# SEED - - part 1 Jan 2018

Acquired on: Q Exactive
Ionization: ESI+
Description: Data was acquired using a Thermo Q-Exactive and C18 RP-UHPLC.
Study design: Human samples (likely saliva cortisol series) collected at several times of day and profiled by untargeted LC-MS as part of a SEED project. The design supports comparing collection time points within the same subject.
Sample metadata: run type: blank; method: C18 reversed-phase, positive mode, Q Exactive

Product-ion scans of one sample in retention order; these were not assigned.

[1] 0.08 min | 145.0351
```
56.9652,4
84.9598,100
97.0076,6
102.9702,28
120.9808,15
121.9660,7
122.0192,70
138.9913,2
```

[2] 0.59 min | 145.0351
```
56.9652,4
84.9598,100
85.9630,2
97.0076,7
102.9702,27
120.9807,15
121.9663,6
122.0192,87
134.0126,2
```

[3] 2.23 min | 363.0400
```
72.8802,8
208.0395,10
226.0481,12
227.9271,9
264.7094,8
335.0491,13
353.0587,100
363.0435,38
```

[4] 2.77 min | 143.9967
```
56.9652,6
70.0127,3
79.0180,21
84.9597,100
88.0231,18
97.0076,3
102.9702,28
120.0235,8
120.9808,16
121.9661,4
122.0192,35
134.0120,4
138.9914,2
```

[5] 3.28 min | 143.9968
```
56.9653,9
70.0129,4
79.0181,40
84.9598,100
88.0232,34
97.0076,5
97.0285,2
102.9703,28
120.0237,7
120.9808,16
121.9662,5
122.0193,38
134.0124,3
138.9916,2
143.9971,2
```

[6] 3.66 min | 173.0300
```
90.9034,3
99.0031,11
107.9504,4
122.0192,70
125.9611,6
130.9662,8
132.0035,18
148.9769,17
149.9406,10
150.0142,100
```

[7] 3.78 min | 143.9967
```
56.9652,17
70.0129,11
79.0180,100
81.0144,4
84.9598,96
88.0232,75
90.0196,2
97.0075,6
97.0285,5
102.9702,26
120.0236,8
120.9808,17
121.9661,9
122.0192,47
134.0125,4
143.9967,2
```

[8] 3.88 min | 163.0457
```
56.9651,3
80.9452,14
84.9597,48
98.9555,3
100.0241,7
102.9702,16
105.0335,52
115.9704,2
116.9661,44
117.9664,2
120.9808,8
122.0196,7
138.0341,2
138.9854,3
139.9821,85
140.0297,100
140.9823,4
163.0458,54
```

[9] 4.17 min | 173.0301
```
90.9033,4
99.0032,13
107.9504,3
122.0192,63
125.9610,4
130.9664,6
131.9299,3
132.0034,18
148.9770,15
149.9402,9
150.0142,100
```

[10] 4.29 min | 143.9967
```
56.9652,16
70.0128,12
79.0180,100
81.0146,3
84.9598,67
88.0232,76
90.0195,2
97.0075,3
97.0283,4
102.9702,16
120.0235,4
120.9808,9
121.9661,9
122.0192,32
134.0124,3
```

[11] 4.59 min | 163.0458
```
80.9452,8
84.9598,48
95.0494,2
100.0245,9
102.9704,11
105.0335,60
113.9634,4
116.9659,29
118.0346,3
120.9807,4
122.0190,4
134.0130,2
138.0340,8
139.9820,62
140.0297,100
140.9719,2
163.0461,53
```

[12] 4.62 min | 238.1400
```
83.8929,6
89.0597,13
105.0331,9
163.0753,13
178.1223,100
238.1437,71
```

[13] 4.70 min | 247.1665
```
111.0948,4
124.0868,100
```

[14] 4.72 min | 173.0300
```
90.9034,5
99.0030,9
122.0192,62
125.9610,3
130.9662,4
131.9299,4
132.0037,14
148.9770,10
149.9405,12
150.0142,100
173.0303,3
```

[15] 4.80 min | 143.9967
```
56.9652,16
70.0128,13
79.0180,100
81.0144,3
84.9598,44
88.0232,74
90.0193,3
97.0077,2
97.0284,5
102.9702,11
120.0237,3
120.9807,7
121.9661,15
122.0192,22
134.0124,3
```

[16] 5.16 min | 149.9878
```
67.9352,55
87.0041,80
95.0309,9
96.0093,16
99.0032,33
100.0246,17
105.0335,54
106.0371,8
113.9637,29
122.0192,100
126.9720,37
128.0193,35
131.9745,23
132.0038,8
140.0299,27
140.9509,26
144.9827,37
146.0298,7
```

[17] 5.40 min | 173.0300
```
90.9032,15
99.0032,9
107.9506,4
122.0192,66
125.9625,4
130.9663,5
131.9297,13
131.9738,3
132.0036,17
148.9771,11
149.9405,33
150.0142,100
167.9505,5
```

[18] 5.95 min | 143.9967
```
56.9652,15
62.9294,6
70.0128,13
79.0180,100
81.0144,3
84.9598,16
88.0232,73
97.0285,4
102.9702,4
103.9554,3
120.9808,2
121.9661,38
122.0191,7
```

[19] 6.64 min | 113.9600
```
59.0609,2
62.0242,2
71.0294,100
72.9374,22
80.0346,29
90.0008,25
90.9477,13
91.0008,16
99.0061,22
100.0060,13
100.0245,5
108.9582,5
113.9637,3
```

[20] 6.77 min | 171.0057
```
90.9033,16
99.0031,10
102.9478,3
107.9505,2
122.0193,69
130.9663,4
131.9298,5
132.0038,18
143.9750,3
148.9771,13
149.9406,49
149.9612,2
150.0144,100
155.9747,10
167.9509,3
```

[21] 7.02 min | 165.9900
```
56.9652,2
83.0605,2
84.9598,100
102.9703,28
115.9641,3
120.9808,16
124.0870,8
125.0822,3
125.9861,3
138.9913,2
142.9669,7
143.9969,8
```

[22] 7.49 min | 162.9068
```
53.9028,3
70.8769,4
105.0335,100
113.9638,16
116.9724,5
117.9797,6
125.0485,4
131.9745,7
```

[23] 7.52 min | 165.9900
```
83.0605,5
84.9598,100
102.9702,26
115.9640,6
116.9717,2
120.0808,3
120.9808,17
124.0868,18
125.0820,5
125.9644,2
125.9861,3
142.9669,9
143.9969,7
148.0867,3
```

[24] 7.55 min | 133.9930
```
89.0020,36
90.0007,100
91.0005,29
98.0072,29
99.0060,86
100.0057,29
101.0111,20
102.0106,4
107.0122,3
108.0111,6
109.0112,3
110.0162,4
113.0168,4
117.9595,12
118.9596,5
119.9571,22
120.9653,6
121.9569,7
```

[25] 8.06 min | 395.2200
```
116.9718,29
116.9843,22
131.0001,27
145.0156,20
158.9949,26
167.0356,11
170.9946,23
173.0107,59
174.9901,69
177.0049,36
185.0109,11
189.0056,64
195.0679,13
203.0213,21
313.1671,30
331.1777,100
349.1879,68
367.1967,12
```

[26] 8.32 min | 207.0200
```
84.9599,7
102.9702,2
115.9641,100
116.9726,6
133.9747,45
143.9970,2
155.9751,2
156.9910,6
165.1131,4
165.9911,7
184.0017,15
```

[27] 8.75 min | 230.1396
```
116.9509,6
118.9493,8
119.9560,8
120.9648,7
121.9726,32
136.9595,10
148.0869,24
149.0702,6
154.1581,5
165.9631,42
184.8889,10
230.1412,100
```

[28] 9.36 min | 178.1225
```
57.9354,2
97.0759,3
98.9614,7
111.9683,18
113.9635,10
116.9718,100
121.0759,3
129.9789,10
137.0821,3
138.0661,3
138.1021,14
139.0871,5
139.0971,4
139.9877,37
148.9618,2
157.9738,3
162.1028,7
164.0820,3
```

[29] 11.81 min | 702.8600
```
90.9767,51
158.9639,58
183.8465,2
226.9515,100
268.1087,2
362.9273,13
426.0217,3
430.9142,3
```

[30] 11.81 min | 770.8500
```
51.9130,4
81.9668,5
90.9767,52
158.9643,48
164.1021,5
226.9515,100
362.9272,22
388.6703,5
400.0705,6
694.2356,5
```

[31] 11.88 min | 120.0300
```
67.9352,10
72.9373,26
78.9307,24
85.0069,36
88.0043,100
89.0021,33
89.9639,9
90.9478,12
91.9641,10
94.0122,5
96.0093,8
96.9412,9
97.0096,72
98.0073,35
106.0143,9
113.9637,90
115.9642,26
117.9595,40
```

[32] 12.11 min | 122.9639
```
56.9652,32
70.0128,16
79.0180,100
88.0231,45
```
